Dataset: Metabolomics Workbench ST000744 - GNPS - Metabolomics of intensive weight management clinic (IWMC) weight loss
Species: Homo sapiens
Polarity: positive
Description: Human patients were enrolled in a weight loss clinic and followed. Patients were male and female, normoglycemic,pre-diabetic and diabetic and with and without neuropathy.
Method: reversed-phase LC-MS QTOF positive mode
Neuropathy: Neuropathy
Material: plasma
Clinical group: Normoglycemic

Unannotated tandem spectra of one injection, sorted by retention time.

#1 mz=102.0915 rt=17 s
60.0448 (100.0) 60.0811 (18.1) 102.0881 (80.1)

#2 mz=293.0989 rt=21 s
74.0584 (7.8) 86.0586 (11.3) 88.0380 (5.2) 102.0524 (4.1) 114.0517 (12.4) 132.0615 (80.0) 160.0557 (100.0) 247.0880 (7.6)

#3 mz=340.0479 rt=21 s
88.0632 (15.8) 177.0428 (34.4) 179.0403 (100.0) 181.0368 (35.0) 266.1015 (27.8) 267.1032 (75.0) 268.1105 (35.0) 287.0442 (16.2) 294.0946 (12.3) 295.0990 (49.1)

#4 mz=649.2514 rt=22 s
112.8950 (5.9) 136.9396 (5.1) 292.8766 (8.1) 294.8718 (5.4) 299.1386 (14.2) 301.1189 (17.5) 531.2289 (5.9) 550.7883 (4.8) 589.2263 (5.6) 649.2538 (100.0)

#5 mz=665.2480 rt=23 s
112.8955 (10.1) 136.9403 (10.6) 292.8784 (17.0) 294.8694 (9.7) 315.1354 (11.7) 443.1501 (10.2) 529.2117 (11.0) 605.2350 (12.8) 647.2363 (11.2) 665.2493 (100.0)

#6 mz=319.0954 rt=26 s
94.9302 (2.5) 136.9398 (21.9) 138.9381 (32.6) 218.9434 (9.2) 220.9048 (2.1) 220.9416 (18.7) 234.9144 (2.4) 236.9167 (9.9) 274.9113 (2.8) 319.0972 (100.0)

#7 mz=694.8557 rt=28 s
308.1774 (60.3) 309.1792 (32.3) 316.9227 (16.4) 425.1378 (100.0) 438.8589 (17.7) 579.5364 (22.6) 596.8701 (31.5) 634.8177 (23.3) 659.1512 (25.8) 659.1755 (36.1)

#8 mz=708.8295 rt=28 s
234.9174 (22.9) 316.9203 (17.0) 332.9037 (17.2) 425.1372 (100.0) 426.1355 (16.8) 610.7709 (14.8) 610.8559 (28.2) 648.8196 (12.4) 691.2666 (12.8) 708.8356 (36.9)

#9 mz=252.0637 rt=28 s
57.0714 (10.5) 101.0610 (12.4) 119.0483 (8.5) 170.0859 (5.4) 171.1072 (5.4) 179.1052 (18.8) 210.1196 (12.0) 235.0972 (22.6) 235.1683 (100.0) 252.0620 (91.1)

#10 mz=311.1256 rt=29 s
112.8951 (5.4) 114.8928 (12.8) 209.1163 (13.4) 212.8702 (6.6) 212.9699 (4.1) 237.1127 (7.3) 255.1263 (3.5) 293.1736 (4.2) 294.2107 (3.6) 311.1292 (100.0)

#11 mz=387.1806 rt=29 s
105.0702 (85.3) 121.0646 (11.3) 147.0659 (2.8) 267.1252 (5.0) 281.1011 (2.6) 369.1780 (3.1) 387.1829 (100.0)

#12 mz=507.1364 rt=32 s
409.1641 (4.3) 425.1380 (100.0) 507.1373 (10.4)

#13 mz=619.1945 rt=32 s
233.0775 (2.8) 335.0919 (2.5) 341.1415 (4.1) 351.0750 (14.9) 409.1647 (3.4) 425.1333 (9.4) 453.1729 (14.9) 455.1751 (5.1) 575.1981 (6.5) 619.2001 (100.0)

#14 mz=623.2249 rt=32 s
219.1742 (4.3) 220.1765 (3.0) 325.0957 (10.4) 337.0961 (5.5) 387.1813 (0.7) 388.1826 (0.7) 425.1384 (2.3) 427.1375 (1.3) 437.1930 (0.9) 623.2293 (100.0)

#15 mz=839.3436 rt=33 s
425.1371 (42.1) 453.1677 (100.0) 839.3441 (12.2)

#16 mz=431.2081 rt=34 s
119.0837 (7.9) 133.0623 (99.3) 135.0794 (6.5) 151.0763 (6.2) 279.1223 (23.3) 297.1323 (100.0) 413.1875 (4.7) 414.2029 (7.4) 415.2097 (16.2)

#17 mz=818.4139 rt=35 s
119.0842 (9.1) 281.1375 (6.0) 387.1808 (26.3) 404.2081 (17.4) 415.2128 (100.0) 432.2391 (58.8) 818.4178 (35.6)

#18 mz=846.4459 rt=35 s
119.0844 (13.1) 135.0790 (4.5) 281.1382 (10.7) 295.1175 (3.2) 397.2013 (3.5) 415.2115 (100.0) 432.2385 (55.8) 846.4459 (24.4)

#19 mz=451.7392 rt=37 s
229.0062 (100.0) 354.0783 (46.1) 398.3232 (30.9) 399.2844 (30.9) 416.3320 (47.3) 417.2982 (47.4) 433.3485 (32.2) 434.3345 (48.4) 435.1586 (55.7) 435.1840 (89.1)

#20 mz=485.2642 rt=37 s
71.0607 (28.0) 283.1784 (1.8) 284.1800 (1.2) 414.3091 (0.9) 425.1299 (3.1) 425.1398 (1.4) 427.1349 (1.9) 450.3483 (3.5) 468.3473 (3.6) 485.2660 (100.0)

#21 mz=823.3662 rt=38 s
409.1613 (22.6) 437.1949 (100.0) 453.1700 (4.6) 823.3720 (37.3)

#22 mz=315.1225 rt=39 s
105.0329 (13.9) 149.0580 (100.0)

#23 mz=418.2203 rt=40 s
119.0844 (45.5) 120.0875 (44.4) 121.0909 (10.6) 133.0654 (2.1) 135.0805 (6.6) 136.0822 (4.5) 137.0872 (1.7) 284.1442 (2.2) 401.2383 (2.1) 418.2219 (100.0)

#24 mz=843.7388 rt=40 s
413.2020 (13.4) 415.2115 (38.9) 429.1384 (12.6) 432.2295 (14.7) 432.2440 (14.0) 453.1710 (100.0) 454.1763 (16.9) 455.1607 (33.4) 456.1785 (46.4) 457.1746 (30.3)

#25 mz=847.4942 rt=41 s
119.0845 (14.8) 120.0876 (4.3) 135.0790 (4.7) 281.1386 (8.9) 282.1418 (4.3) 415.2122 (100.0) 416.2166 (98.1) 432.2388 (52.1) 433.2432 (52.3)

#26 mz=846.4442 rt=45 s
119.0839 (10.3) 135.0784 (3.3) 281.1375 (8.2) 415.2110 (100.0) 432.2380 (36.4) 846.4468 (17.2)

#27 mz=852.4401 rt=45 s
437.1938 (100.0) 438.1982 (99.5)

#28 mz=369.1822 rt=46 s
83.0481 (10.1) 175.0135 (6.1) 227.0484 (7.2) 257.0573 (14.4) 313.1207 (100.0) 369.1823 (87.5)

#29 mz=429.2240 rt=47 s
119.0851 (30.8) 133.0996 (28.7) 135.0797 (3.8) 149.0955 (4.2) 175.0184 (1.9) 309.1784 (2.5) 313.1190 (24.5) 369.1810 (33.5) 411.3193 (1.8) 429.2292 (100.0)

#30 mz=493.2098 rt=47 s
175.0142 (3.7) 331.1293 (22.9) 377.0927 (10.6) 387.1938 (13.0) 395.1037 (26.7) 433.1559 (16.4) 437.1490 (3.3) 451.1640 (88.3) 493.2102 (100.0)

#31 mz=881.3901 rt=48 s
453.1667 (25.5) 467.1846 (100.0) 881.3929 (25.1)

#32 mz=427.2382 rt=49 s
59.0620 (17.5) 284.1772 (0.7) 373.3033 (1.5) 391.3180 (1.9) 392.3013 (0.5) 392.3372 (0.8) 410.3235 (1.9) 427.2370 (100.0)

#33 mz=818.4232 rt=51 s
119.0855 (5.7) 252.1313 (5.4) 331.1280 (5.8) 387.1910 (100.0) 404.2129 (35.3) 415.2157 (60.6) 416.2153 (11.4) 417.2177 (6.2) 432.2383 (13.9) 818.4243 (64.7)

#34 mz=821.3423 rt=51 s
407.1824 (81.2) 437.1943 (100.0) 453.1680 (95.1)

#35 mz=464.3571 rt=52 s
135.1178 (4.4) 165.0310 (3.3) 191.1798 (5.0) 195.1222 (5.4) 239.1464 (10.3) 297.1244 (4.0) 353.1841 (8.5) 391.1443 (8.6) 447.2043 (100.0) 464.3567 (36.8)

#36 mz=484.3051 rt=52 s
88.1117 (34.3) 279.2227 (1.6) 389.3409 (2.1) 389.3537 (2.5) 403.3544 (13.7) 413.3370 (11.2) 431.3521 (19.6) 449.3646 (14.1) 467.3750 (17.9) 484.3074 (100.0)

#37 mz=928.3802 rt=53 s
454.1613 (16.3) 513.1758 (49.6) 513.2370 (10.9) 514.1912 (73.4) 514.2605 (10.6) 514.3026 (15.8) 514.3576 (11.2) 868.3677 (18.2) 868.3948 (12.7) 928.3931 (100.0)

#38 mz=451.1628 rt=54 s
175.0135 (4.4) 275.0663 (2.3) 321.0287 (1.9) 331.1317 (15.0) 377.0935 (8.3) 387.1942 (7.3) 395.1013 (22.4) 433.1543 (8.7) 434.1806 (7.3) 451.1661 (100.0)

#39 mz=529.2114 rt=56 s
409.1763 (14.8) 473.1454 (100.0) 529.2097 (50.7)

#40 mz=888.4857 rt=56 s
119.0856 (15.9) 261.1115 (25.9) 263.1284 (28.4) 397.2003 (13.2) 415.2130 (27.1) 432.2437 (17.2) 439.2484 (94.2) 457.2605 (14.8) 473.2669 (10.1) 474.2867 (100.0)

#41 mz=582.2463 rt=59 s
125.1065 (100.0) 126.1075 (60.2) 186.2169 (46.7) 297.1280 (59.0) 299.1462 (56.5) 522.3162 (56.8) 523.2062 (92.4) 529.4392 (50.1) 546.3569 (58.1) 565.2466 (59.1)

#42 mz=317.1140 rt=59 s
231.2095 (1.3) 236.2440 (1.3) 246.2287 (2.4) 254.2508 (1.8) 256.9657 (6.6) 264.2463 (2.2) 281.2416 (2.3) 282.2518 (37.2) 300.2623 (22.4) 317.1151 (100.0)

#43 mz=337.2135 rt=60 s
59.0620 (52.7) 133.0644 (7.6) 159.1153 (2.4) 187.1175 (3.2) 216.9470 (2.5) 277.1435 (1.6) 279.0927 (5.3) 305.2083 (2.2) 337.2131 (100.0)

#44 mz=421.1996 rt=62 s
143.1222 (1.8) 153.0751 (1.9) 214.9706 (1.5) 257.0059 (1.6) 338.9706 (1.4) 348.1183 (2.3) 361.1524 (3.3) 380.1904 (1.5) 403.3146 (5.3) 421.1977 (100.0)

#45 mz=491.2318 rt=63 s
59.0614 (13.5) 403.3573 (6.0) 413.3361 (6.4) 432.2257 (5.8) 435.1916 (7.4) 437.3448 (6.6) 473.3486 (8.9) 473.3632 (5.6) 473.3872 (5.2) 491.2323 (100.0)

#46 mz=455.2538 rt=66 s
59.0623 (30.0) 263.1248 (1.1) 391.3602 (1.0) 394.8873 (1.1) 395.1370 (1.1) 395.1650 (1.0) 419.3523 (3.7) 437.3222 (0.9) 453.7202 (1.1) 455.2558 (100.0)

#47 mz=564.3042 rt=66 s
119.0870 (2.5) 263.1243 (2.8) 413.1900 (6.8) 413.2054 (2.6) 505.2415 (30.4) 523.1891 (2.0) 529.4249 (5.4) 547.2526 (5.8) 547.2778 (8.5) 564.3083 (100.0)

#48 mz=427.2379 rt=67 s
59.0619 (23.4) 88.1116 (5.0) 119.0829 (5.5) 133.0648 (7.4) 171.1106 (2.1) 185.1102 (2.6) 283.1030 (4.9) 395.1964 (3.5) 409.3230 (3.2) 427.2380 (100.0)

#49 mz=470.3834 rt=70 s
88.1108 (15.7) 371.3275 (16.1) 389.3436 (100.0) 399.3302 (18.4) 407.3560 (17.9) 417.3385 (77.2) 435.3487 (96.6) 453.3246 (13.9) 453.3605 (68.1) 470.3857 (62.9)

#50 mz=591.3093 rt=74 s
59.0632 (3.1) 313.2373 (1.4) 386.2896 (1.5) 393.0901 (1.1) 531.2552 (2.3) 532.2531 (14.7) 533.3574 (1.3) 574.2372 (7.6) 574.3929 (2.0) 591.3142 (100.0)

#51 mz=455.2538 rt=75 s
59.0615 (25.1) 119.0848 (9.3) 133.0630 (2.6) 377.3434 (2.5) 391.3563 (3.3) 395.3470 (4.5) 401.3419 (4.1) 419.3555 (6.7) 437.3489 (2.6) 455.2508 (100.0)

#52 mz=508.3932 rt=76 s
59.0630 (13.9) 184.0718 (31.3) 223.1750 (17.2) 230.2439 (16.9) 377.2708 (30.2) 437.3363 (20.3) 455.3402 (15.8) 473.3589 (100.0) 491.3744 (87.3) 508.3958 (57.7)

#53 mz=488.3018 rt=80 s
107.0834 (4.7) 119.0851 (48.2) 133.0643 (4.6) 135.0790 (15.8) 281.1433 (12.3) 415.2148 (68.0) 417.3774 (6.0) 435.3892 (4.4) 471.2767 (100.0) 488.3075 (71.7)

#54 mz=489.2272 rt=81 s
59.0622 (20.0) 105.0686 (3.6) 119.0858 (3.4) 120.0890 (1.4) 249.1145 (1.4) 369.1656 (2.3) 415.2118 (1.9) 416.2223 (7.5) 472.2769 (8.6) 489.2270 (100.0)

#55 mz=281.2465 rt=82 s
122.0293 (4.6) 123.0336 (3.9) 149.0217 (46.9) 150.0253 (76.6) 151.0271 (100.0) 206.0904 (3.7) 207.0907 (11.8) 281.2438 (7.1)

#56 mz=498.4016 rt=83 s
89.0584 (5.0) 133.0856 (8.1) 177.1105 (5.1) 184.0715 (41.2) 185.0746 (14.7) 186.0750 (10.3) 327.2021 (37.0) 480.3308 (7.8) 481.3770 (30.8) 498.3989 (100.0)

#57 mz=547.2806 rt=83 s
59.0616 (10.8) 119.0848 (2.3) 184.0722 (6.9) 185.0740 (2.6) 403.2439 (1.2) 404.2352 (1.6) 529.3460 (1.6) 530.2643 (2.6) 530.3831 (10.9) 547.2826 (100.0)

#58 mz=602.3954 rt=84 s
184.0736 (5.8) 520.3223 (3.4) 542.3211 (7.0) 544.3411 (100.0) 585.4688 (3.7)

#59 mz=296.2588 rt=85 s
121.0268 (3.1) 149.0223 (100.0) 205.0853 (17.8) 279.1589 (20.0) 296.2568 (3.4)

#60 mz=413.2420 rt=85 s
59.0628 (100.0) 119.0859 (48.7) 133.0624 (60.7) 252.1893 (39.9) 271.1548 (27.6) 301.1385 (67.1) 353.1769 (26.2) 378.3062 (48.8) 395.3231 (33.3) 396.3228 (40.5)

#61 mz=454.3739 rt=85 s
89.0586 (7.1) 133.0851 (9.4) 177.1102 (8.3) 283.1758 (31.4) 313.2727 (11.4) 413.2728 (18.7) 418.3420 (5.5) 419.3256 (6.7) 437.3477 (52.4) 454.3741 (100.0)

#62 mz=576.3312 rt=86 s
88.1124 (14.8) 149.0222 (4.4) 279.1583 (6.9) 280.1631 (9.6) 281.1679 (8.2) 455.1942 (6.8) 459.2473 (5.3) 496.4101 (5.4) 518.3162 (13.0) 576.3312 (100.0)

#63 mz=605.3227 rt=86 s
59.0620 (4.3) 261.0434 (1.0) 317.1789 (4.4) 377.1241 (0.8) 545.3146 (8.9) 545.3888 (2.1) 547.3649 (3.5) 587.3582 (0.7) 603.5128 (0.9) 605.3226 (100.0)

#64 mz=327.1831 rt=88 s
98.9837 (15.2) 153.0677 (4.8) 174.9904 (8.0) 251.0005 (9.7) 267.1627 (100.0) 268.1674 (6.9) 285.1778 (5.4) 291.2624 (4.8) 309.2766 (5.8) 327.1845 (20.8)

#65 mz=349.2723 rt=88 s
71.0633 (4.3) 149.0225 (4.2) 265.1588 (6.7) 267.1635 (100.0) 285.1801 (12.4) 289.1570 (6.6) 308.1894 (18.0) 314.2796 (3.7) 331.2781 (8.3) 349.2733 (97.9)

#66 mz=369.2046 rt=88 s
119.0855 (85.9) 133.0652 (11.1) 165.0599 (11.1) 267.1650 (44.6) 268.1665 (100.0) 286.1819 (15.8) 327.0725 (10.5) 328.1860 (12.8) 328.2117 (18.3) 328.2350 (10.5)

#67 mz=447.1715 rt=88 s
267.1636 (66.8) 285.1769 (5.1) 327.1852 (32.7) 327.2180 (5.2) 335.1839 (5.3) 387.1994 (4.9) 387.2722 (4.8) 391.1103 (10.2) 429.3456 (6.3) 447.1742 (100.0)

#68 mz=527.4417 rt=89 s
59.0620 (21.7) 219.1709 (3.0) 386.2720 (1.2) 386.3042 (1.3) 426.1556 (3.5) 469.1566 (1.0) 509.3671 (1.4) 510.3359 (2.9) 510.4093 (1.4) 527.4432 (100.0)

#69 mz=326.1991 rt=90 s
121.0651 (15.3) 174.9934 (7.7) 183.0959 (14.1) 191.1096 (9.6) 267.1650 (100.0) 285.1675 (47.5) 309.1838 (8.2) 309.2004 (9.2) 309.2292 (47.5) 309.2860 (36.6)

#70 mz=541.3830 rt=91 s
262.9798 (4.0) 438.2212 (2.8) 481.1800 (2.4) 481.2007 (2.2) 488.4336 (3.0) 505.4220 (10.7) 523.3569 (2.6) 523.4219 (8.2) 523.4436 (5.6) 541.3886 (100.0)

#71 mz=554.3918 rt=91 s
184.0731 (13.2) 478.3299 (6.3) 496.3409 (100.0) 554.3948 (16.3)

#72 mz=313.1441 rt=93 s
59.0598 (4.5) 65.0395 (3.3) 91.0548 (76.8) 149.0217 (100.0) 205.0856 (31.3) 239.0706 (8.2) 263.2336 (5.3) 295.1884 (6.2) 295.2201 (3.2) 313.1458 (53.5)

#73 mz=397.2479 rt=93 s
59.0632 (42.4) 107.0874 (5.5) 119.0262 (6.5) 119.0842 (14.4) 133.0623 (13.8) 171.1105 (5.6) 207.1129 (9.0) 230.1585 (12.6) 379.3296 (6.7) 397.2496 (100.0)

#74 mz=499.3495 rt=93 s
104.1057 (1.9) 184.0704 (6.1) 185.0752 (3.1) 186.0774 (4.1) 187.0126 (1.2) 187.0772 (1.6) 250.9836 (4.0) 457.1546 (10.8) 481.3368 (6.4) 499.3486 (100.0)

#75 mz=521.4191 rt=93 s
184.0705 (17.0) 185.0753 (6.0) 375.3598 (5.8) 384.1903 (5.6) 391.3611 (10.2) 462.2593 (19.2) 467.3956 (8.4) 503.4101 (32.9) 504.2476 (57.0) 521.4180 (100.0)

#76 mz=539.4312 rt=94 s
261.1155 (7.0) 379.2813 (7.2) 393.3811 (7.8) 467.3883 (7.5) 485.4035 (9.2) 503.4113 (39.3) 504.4219 (14.0) 521.4186 (100.0) 522.4218 (19.8) 539.4332 (60.1)

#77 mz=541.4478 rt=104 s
281.2578 (11.8) 457.1483 (10.9) 458.1523 (15.4) 469.4089 (16.3) 500.2068 (100.0) 504.3363 (10.5) 506.4276 (15.2) 523.4328 (47.3) 524.4329 (11.1) 541.4425 (61.4)

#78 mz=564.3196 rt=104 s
88.1129 (28.1) 339.2549 (8.2) 340.2501 (6.9) 413.1981 (4.2) 435.1689 (5.4) 477.2057 (2.4) 477.2267 (4.1) 547.2645 (10.6) 547.4402 (2.3) 564.3237 (100.0)

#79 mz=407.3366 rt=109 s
129.1009 (9.3) 149.0215 (7.3) 155.0086 (5.9) 239.1474 (6.5) 306.2209 (8.1) 325.2128 (100.0) 347.0317 (6.8) 347.1932 (19.6) 347.2961 (6.1) 389.2975 (17.4)

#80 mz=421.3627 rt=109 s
59.0624 (13.2) 281.1582 (8.0) 303.2151 (8.2) 319.1966 (29.7) 320.1984 (100.0) 361.1804 (6.9) 361.2305 (3.9) 380.2182 (7.6) 403.3298 (4.2) 421.3617 (59.4)

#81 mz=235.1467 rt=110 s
57.0717 (7.4) 179.1059 (15.3) 189.0706 (5.4) 190.0806 (6.5) 205.1024 (20.9) 205.1215 (4.8) 218.1095 (5.5) 219.1189 (7.7) 220.1238 (100.0) 235.1457 (38.9)

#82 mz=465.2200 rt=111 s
213.0504 (19.1) 220.1239 (39.8) 223.1629 (18.9) 235.1473 (100.0) 237.1629 (27.3) 259.0171 (38.2) 281.1100 (19.6) 331.1485 (69.7) 430.3401 (23.3) 448.3476 (30.9)

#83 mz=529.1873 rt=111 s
59.0610 (2.4) 473.1308 (52.8) 488.2042 (9.8) 493.3248 (2.9) 529.1898 (100.0)

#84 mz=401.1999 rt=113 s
59.0615 (1.6) 281.1693 (1.9) 319.1927 (15.1) 341.1840 (16.8) 359.1802 (2.0) 360.2122 (1.6) 360.2322 (2.0) 366.3416 (1.1) 383.3541 (1.2) 401.1985 (100.0)

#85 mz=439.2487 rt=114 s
135.0794 (3.6) 319.1942 (100.0) 379.2163 (20.6) 439.2484 (36.1)

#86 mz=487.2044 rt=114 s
219.0512 (10.1) 353.1288 (5.8) 367.1486 (1.5) 428.2841 (1.8) 434.3727 (2.5) 443.3185 (2.5) 444.2848 (1.2) 470.2525 (1.3) 470.3961 (4.6) 487.1974 (100.0)

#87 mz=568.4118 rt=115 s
184.0721 (11.1) 492.3448 (6.5) 510.3559 (100.0) 568.4086 (16.4)

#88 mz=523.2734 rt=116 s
59.0620 (21.7) 104.1042 (16.2) 184.0732 (90.2) 185.0747 (22.3) 340.2923 (8.2) 359.1879 (7.8) 466.1924 (7.5) 505.3532 (39.0) 505.4275 (40.8) 523.2666 (100.0)

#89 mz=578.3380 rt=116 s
88.1121 (18.3) 229.0011 (1.1) 279.1555 (1.7) 435.1713 (8.4) 449.1415 (0.9) 449.1562 (1.2) 491.2368 (2.5) 520.3464 (2.3) 529.3301 (1.5) 578.3376 (100.0)

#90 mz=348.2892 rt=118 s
98.9834 (7.0) 220.1272 (10.1) 235.1523 (10.6) 252.9961 (5.8) 307.1935 (8.3) 313.2726 (10.2) 313.2921 (7.0) 331.0032 (19.0) 331.2822 (12.4) 348.2931 (100.0)

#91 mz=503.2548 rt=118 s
171.1147 (5.4) 227.0490 (6.8) 257.0557 (5.5) 283.1102 (4.9) 313.1244 (28.0) 435.1816 (8.9) 444.2509 (4.7) 447.1916 (40.2) 486.3147 (5.9) 503.2561 (100.0)

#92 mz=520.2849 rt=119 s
171.1147 (3.1) 313.1195 (19.2) 447.1940 (32.6) 503.2561 (100.0) 520.2899 (18.2)

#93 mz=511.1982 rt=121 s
86.0965 (4.0) 104.1066 (23.8) 105.1100 (7.0) 124.9994 (5.5) 184.0732 (100.0) 185.0760 (31.3) 328.2939 (6.4) 455.1382 (7.1) 493.3508 (64.4) 511.1998 (16.3)

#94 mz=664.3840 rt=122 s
105.0704 (3.2) 265.1060 (3.4) 295.1183 (9.3) 407.2442 (5.0) 517.2255 (8.4) 527.3028 (12.1) 535.2335 (14.4) 591.2968 (3.3) 647.3571 (95.1) 664.3856 (100.0)

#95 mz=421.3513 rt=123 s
198.9577 (14.6) 231.0097 (14.0) 239.1478 (100.0) 257.0034 (27.7) 300.9770 (16.0) 319.2020 (22.6) 320.2004 (55.6) 338.9617 (17.0) 361.1714 (30.7) 421.3458 (82.7)

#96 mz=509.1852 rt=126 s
104.1079 (3.4) 184.0730 (2.6) 223.0512 (8.1) 335.1763 (3.3) 379.0970 (2.8) 397.0591 (3.6) 436.1613 (3.6) 453.1253 (21.9) 492.2300 (10.6) 509.1861 (100.0)

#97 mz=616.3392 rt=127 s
86.0722 (13.3) 86.0962 (2.5) 498.1495 (1.5) 556.3508 (1.6) 557.1618 (10.7) 581.4056 (1.1) 599.4171 (1.1) 599.4932 (1.4) 614.5118 (1.1) 616.3465 (100.0)

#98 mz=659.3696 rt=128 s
87.0551 (9.3) 128.1154 (3.3) 129.1016 (52.5) 460.2744 (2.3) 553.2571 (3.4) 599.4024 (2.7) 659.3734 (100.0)

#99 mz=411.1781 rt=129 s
133.0629 (89.6) 296.1873 (9.5) 296.6928 (5.9) 304.6931 (10.8) 310.1681 (45.5) 351.2229 (22.7) 370.1860 (12.2) 375.3341 (10.0) 393.3483 (6.1) 411.1832 (100.0)

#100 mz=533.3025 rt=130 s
119.0848 (100.0) 120.0879 (55.5) 121.0914 (10.0) 133.0642 (21.8) 237.1646 (10.5) 264.1330 (10.7) 398.2047 (13.3) 399.2094 (19.4) 413.1909 (16.7) 474.2698 (18.3)

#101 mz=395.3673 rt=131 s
89.0595 (13.8) 133.0845 (16.3) 134.0895 (6.8) 195.1228 (75.4) 196.1248 (44.4) 295.1951 (17.2) 313.1697 (8.0) 335.1856 (5.1) 354.2359 (5.5) 378.3277 (100.0)

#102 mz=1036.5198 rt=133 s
119.0849 (5.0) 307.1203 (8.4) 411.1749 (4.9) 506.4047 (4.8) 531.2758 (100.0) 548.3041 (53.0) 976.4804 (5.6) 976.6029 (11.2) 1006.5793 (5.7) 1036.5101 (62.4)

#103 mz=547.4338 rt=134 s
59.0614 (4.6) 146.9810 (17.5) 341.3054 (6.4) 342.3087 (24.8) 487.2860 (14.6) 488.2830 (100.0) 529.4302 (4.3) 531.2755 (4.8) 547.4348 (24.0)

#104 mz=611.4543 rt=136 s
295.1936 (92.4) 313.2041 (4.5) 355.2146 (6.4) 551.4342 (100.0) 553.2595 (7.2) 558.4626 (4.6) 576.4747 (13.4) 594.4833 (12.6)

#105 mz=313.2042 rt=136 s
91.0544 (26.3) 149.0231 (25.9) 205.0869 (6.4) 295.1950 (100.0) 313.2075 (10.0)

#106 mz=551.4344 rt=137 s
119.0838 (5.9) 120.0932 (3.3) 184.0742 (3.6) 295.1954 (77.2) 309.1282 (4.9) 533.4130 (4.1) 533.4712 (4.8) 534.2893 (33.1) 534.3202 (5.9) 551.4367 (100.0)

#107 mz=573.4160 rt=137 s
256.9632 (1.6) 261.0439 (2.8) 317.1862 (1.8) 453.1872 (17.6) 513.2652 (1.3) 513.3284 (5.4) 541.3895 (3.4) 555.3903 (1.3) 555.4490 (2.5) 573.4195 (100.0)

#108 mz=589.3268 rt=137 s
59.0626 (11.4) 311.2555 (1.9) 587.4706 (0.7) 589.3300 (100.0)

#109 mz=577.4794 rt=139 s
321.2102 (2.5) 321.2299 (1.8) 391.3587 (3.7) 428.7566 (2.3) 435.3441 (6.0) 457.1841 (2.0) 532.2745 (2.3) 541.4659 (2.1) 559.4755 (23.6) 577.4814 (100.0)

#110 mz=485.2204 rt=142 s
223.0522 (9.5) 279.1177 (7.3) 305.2325 (6.3) 324.3219 (3.2) 365.2574 (3.3) 365.2875 (3.6) 373.0964 (8.1) 427.3948 (3.9) 429.1598 (33.6) 485.2232 (100.0)

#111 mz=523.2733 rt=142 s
59.0629 (8.9) 184.0731 (3.1) 235.1498 (2.7) 403.2137 (21.0) 463.2249 (2.8) 463.2570 (8.1) 463.3127 (6.4) 505.4300 (18.7) 506.3528 (4.5) 523.2744 (100.0)

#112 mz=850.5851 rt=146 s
465.2345 (12.5) 487.2795 (10.1) 546.3532 (47.6) 568.3358 (5.8) 850.5925 (100.0)

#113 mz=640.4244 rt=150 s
361.2307 (8.2) 395.0870 (15.7) 526.1815 (7.9) 527.1866 (9.0) 528.1820 (13.7) 582.2468 (23.6) 583.2588 (18.4) 583.2742 (8.0) 584.2548 (100.0) 623.2971 (11.2)

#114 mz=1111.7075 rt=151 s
473.2592 (7.6) 474.3695 (13.8) 546.3560 (100.0) 637.3052 (8.5) 654.3220 (8.6) 659.2817 (11.1) 660.2873 (14.6) 695.3663 (8.3) 972.9783 (7.4) 1111.6967 (69.6)

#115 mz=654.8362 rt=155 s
337.0248 (3.9) 393.0869 (3.9) 525.1810 (10.6) 526.1868 (7.6) 581.2439 (35.3) 582.2476 (33.1) 637.3066 (63.7) 638.3102 (100.0)

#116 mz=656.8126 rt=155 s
527.1891 (8.0) 581.2438 (22.9) 582.2486 (10.4) 583.2484 (38.3) 584.2523 (10.3) 637.3064 (75.9) 639.3118 (100.0) 640.3134 (41.9) 654.3356 (11.6) 656.8122 (29.2)

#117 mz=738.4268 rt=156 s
101.1092 (1.0) 102.0907 (1.4) 102.1274 (15.7) 525.1811 (1.3) 581.2183 (0.8) 581.2473 (4.5) 637.3076 (13.4) 738.4202 (100.0)

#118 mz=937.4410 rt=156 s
301.1413 (33.9) 659.2876 (88.6) 937.4429 (100.0)
